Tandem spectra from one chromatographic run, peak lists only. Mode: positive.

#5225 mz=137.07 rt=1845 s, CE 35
119.96 [7] 119.04 [5] 109.09 [2] 95.08 [7] 90.98 [3] 89.98 [100] 81.05 [3]

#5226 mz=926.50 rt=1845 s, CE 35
908.41 [13] 882.50 [49] 881.52 [41] 840.40 [18] 839.62 [17] 633.31 [100] 615.23 [32] 559.24 [14] 557.23 [6] 545.26 [34] 531.33 [7] 513.24 [9] 505.25 [12] 483.33 [9] 439.29 [10] 323.20 [10] 319.14 [11] 275.33 [17]

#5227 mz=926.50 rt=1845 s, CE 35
884.34 [11] 883.36 [41] 882.52 [13] 840.54 [7] 634.29 [33] 633.19 [100] 616.28 [10] 615.16 [25] 559.28 [13] 546.19 [10] 545.29 [15] 505.29 [10] 483.25 [8] 439.33 [8] 395.41 [6] 323.18 [6] 276.41 [7] 275.38 [11]

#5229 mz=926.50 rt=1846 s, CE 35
883.51 [28] 882.51 [31] 881.55 [23] 840.47 [11] 839.54 [6] 634.22 [16] 633.24 [100] 616.37 [5] 615.29 [26] 559.19 [5] 545.25 [23] 505.27 [7] 483.41 [6] 439.36 [5] 321.44 [7] 319.14 [8] 289.24 [6] 275.36 [13]

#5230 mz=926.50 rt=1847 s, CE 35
909.75 [10] 884.36 [9] 883.43 [63] 882.20 [6] 841.53 [7] 840.60 [10] 742.50 [8] 634.35 [41] 633.28 [100] 615.11 [37] 560.24 [8] 559.08 [8] 546.41 [17] 545.23 [37] 411.29 [7] 322.87 [8] 319.15 [10] 275.37 [22]

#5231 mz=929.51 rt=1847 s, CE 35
911.57 [9] 910.66 [17] 884.55 [40] 883.39 [14] 840.02 [20] 634.30 [22] 633.25 [100] 616.15 [15] 615.21 [28] 558.81 [10] 546.15 [10] 545.21 [37] 505.22 [21] 483.19 [14] 367.38 [10] 322.94 [15] 276.29 [15] 275.27 [29]

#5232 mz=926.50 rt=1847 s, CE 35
908.60 [27] 882.75 [24] 881.92 [51] 880.97 [19] 876.70 [7] 840.42 [12] 827.93 [7] 633.28 [100] 615.30 [33] 545.27 [33] 505.14 [10] 439.33 [10] 323.17 [14] 319.12 [12] 293.38 [7] 279.08 [7] 276.99 [7] 275.29 [11]

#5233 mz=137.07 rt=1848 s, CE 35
119.98 [6] 118.94 [5] 108.99 [3] 95.07 [7] 90.96 [3] 90.02 [100] 81.10 [5]

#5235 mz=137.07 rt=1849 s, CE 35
119.97 [9] 119.00 [8] 117.99 [3] 115.62 [2] 109.13 [3] 94.97 [6] 90.99 [7] 89.96 [100] 88.93 [28] 81.05 [6]

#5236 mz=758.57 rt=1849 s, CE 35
741.09 [6] 740.16 [29] 733.88 [5] 726.48 [10] 721.81 [13] 715.61 [9] 714.57 [97] 713.58 [100] 712.35 [13] 707.62 [8] 695.04 [7] 690.96 [7] 675.25 [15] 627.46 [6] 616.35 [7] 502.21 [5] 379.41 [7] 366.97 [5]

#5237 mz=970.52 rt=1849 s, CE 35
927.45 [50] 926.41 [53] 885.57 [19] 884.37 [25] 785.51 [17] 678.16 [40] 677.14 [100] 659.19 [47] 604.07 [23] 603.11 [23] 590.36 [10] 589.23 [38] 550.29 [8] 549.44 [11] 513.53 [8] 319.22 [16] 303.27 [8] 275.30 [12]

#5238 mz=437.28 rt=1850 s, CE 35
419.38 [66] 393.42 [34] 392.23 [87] 391.40 [32] 366.38 [20] 293.26 [52] 292.11 [93] 291.16 [66] 258.09 [52] 257.02 [74] 256.11 [50] 239.13 [28] 238.08 [24] 163.05 [20] 147.21 [61] 146.14 [100] 145.15 [63] 133.09 [19]

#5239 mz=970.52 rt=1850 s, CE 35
954.59 [15] 928.48 [33] 927.56 [90] 911.57 [9] 885.51 [17] 786.66 [14] 679.38 [14] 678.35 [48] 677.31 [100] 660.07 [9] 659.28 [30] 590.18 [17] 589.22 [23] 557.45 [8] 550.32 [8] 482.82 [8] 439.43 [9] 323.04 [9]

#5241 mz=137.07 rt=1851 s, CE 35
120.09 [9] 118.98 [9] 118.12 [2] 109.06 [4] 94.97 [8] 91.00 [7] 90.00 [100] 89.01 [31] 81.04 [6]

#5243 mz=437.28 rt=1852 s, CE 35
419.28 [48] 402.27 [21] 393.35 [36] 392.23 [92] 391.18 [46] 356.04 [19] 293.17 [48] 292.18 [100] 291.16 [51] 258.15 [41] 257.02 [68] 256.03 [35] 240.12 [22] 239.08 [27] 238.09 [20] 147.16 [33] 146.17 [93] 145.11 [34]

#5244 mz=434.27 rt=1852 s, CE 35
426.03 [43] 417.31 [52] 416.71 [27] 390.98 [33] 390.07 [31] 389.18 [47] 372.26 [67] 354.22 [69] 292.14 [48] 291.11 [97] 290.26 [71] 257.04 [41] 256.06 [100] 255.06 [43] 237.00 [34] 146.18 [65] 145.08 [60] 144.01 [35]

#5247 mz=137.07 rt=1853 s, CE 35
120.07 [11] 118.99 [9] 117.93 [2] 116.27 [3] 109.08 [4] 94.99 [7] 90.96 [7] 89.97 [100] 89.02 [30] 80.98 [5]

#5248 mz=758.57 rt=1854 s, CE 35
740.46 [82] 739.69 [10] 735.62 [13] 722.57 [12] 715.66 [13] 714.35 [64] 713.45 [100] 651.28 [15] 649.01 [17] 585.45 [9] 573.60 [8] 512.72 [11] 503.67 [11] 502.81 [11] 501.87 [13] 497.44 [10] 496.42 [13] 470.22 [13]

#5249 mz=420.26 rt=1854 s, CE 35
403.01 [3] 402.15 [3] 376.28 [2] 374.99 [12] 357.20 [100] 339.29 [16] 338.61 [2]

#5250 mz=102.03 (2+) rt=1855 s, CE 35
90.72 [36] 85.92 [9] 81.80 [61] 75.17 [2] 59.89 [100]

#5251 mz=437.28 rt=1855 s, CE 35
427.87 [20] 419.38 [95] 393.33 [18] 392.30 [100] 391.44 [75] 378.33 [22] 377.25 [18] 356.21 [28] 338.41 [18] 299.22 [26] 293.20 [47] 292.21 [54] 291.19 [28] 257.28 [32] 256.60 [55] 238.80 [23] 146.18 [40] 145.23 [33]

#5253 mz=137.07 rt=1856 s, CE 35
126.76 [2] 119.95 [10] 119.02 [8] 118.27 [2] 109.01 [4] 108.14 [2] 95.05 [8] 91.09 [7] 90.08 [100] 88.97 [28] 81.02 [5]

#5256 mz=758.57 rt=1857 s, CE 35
750.01 [16] 742.31 [11] 741.22 [53] 727.09 [10] 715.44 [63] 714.23 [100] 703.43 [15] 678.61 [9] 673.99 [10] 673.22 [10] 672.03 [14] 631.17 [8] 630.53 [13] 625.52 [8] 566.32 [15] 532.09 [20] 487.24 [17] 469.26 [17]

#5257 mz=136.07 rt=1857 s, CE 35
126.93 [5] 119.04 [13] 117.90 [8] 108.09 [2] 107.09 [2] 89.95 [38] 88.94 [100]

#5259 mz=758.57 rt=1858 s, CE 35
740.47 [78] 739.76 [54] 738.95 [49] 722.27 [37] 721.16 [22] 715.40 [32] 714.49 [94] 713.44 [100] 712.50 [32] 711.55 [25] 699.30 [31] 671.35 [23] 628.36 [21] 599.44 [39] 547.19 [27] 546.15 [45] 502.49 [21] 469.21 [28]

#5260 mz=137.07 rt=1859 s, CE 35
120.08 [6] 118.98 [4] 109.10 [3] 95.12 [6] 90.96 [3] 89.97 [100] 81.04 [4]

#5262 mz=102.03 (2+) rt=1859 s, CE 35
99.83 [3] 90.74 [40] 85.98 [7] 81.82 [72] 75.01 [2] 59.97 [100]

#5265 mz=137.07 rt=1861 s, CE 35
120.03 [9] 118.99 [8] 118.18 [2] 109.07 [4] 95.10 [7] 91.08 [7] 90.05 [100] 89.04 [28] 81.02 [7]

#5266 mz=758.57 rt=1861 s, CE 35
740.46 [83] 722.45 [35] 714.63 [90] 713.57 [100] 712.89 [47] 700.53 [28] 671.76 [24] 670.05 [69] 627.15 [64] 600.38 [30] 565.37 [32] 558.75 [28] 557.55 [24] 547.44 [42] 546.78 [31] 545.49 [31] 529.11 [25] 502.33 [37]

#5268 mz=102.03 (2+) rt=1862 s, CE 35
111.23 [3] 90.65 [41] 86.00 [8] 82.59 [3] 81.81 [74] 59.90 [100]

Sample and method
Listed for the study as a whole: Medicago truncatula, blank sample
Mass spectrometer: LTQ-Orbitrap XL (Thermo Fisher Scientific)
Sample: cultivar: Jemalong A17; organism: Medicago truncatula; treatment: 13C-labeled; tissue: shoot
Project: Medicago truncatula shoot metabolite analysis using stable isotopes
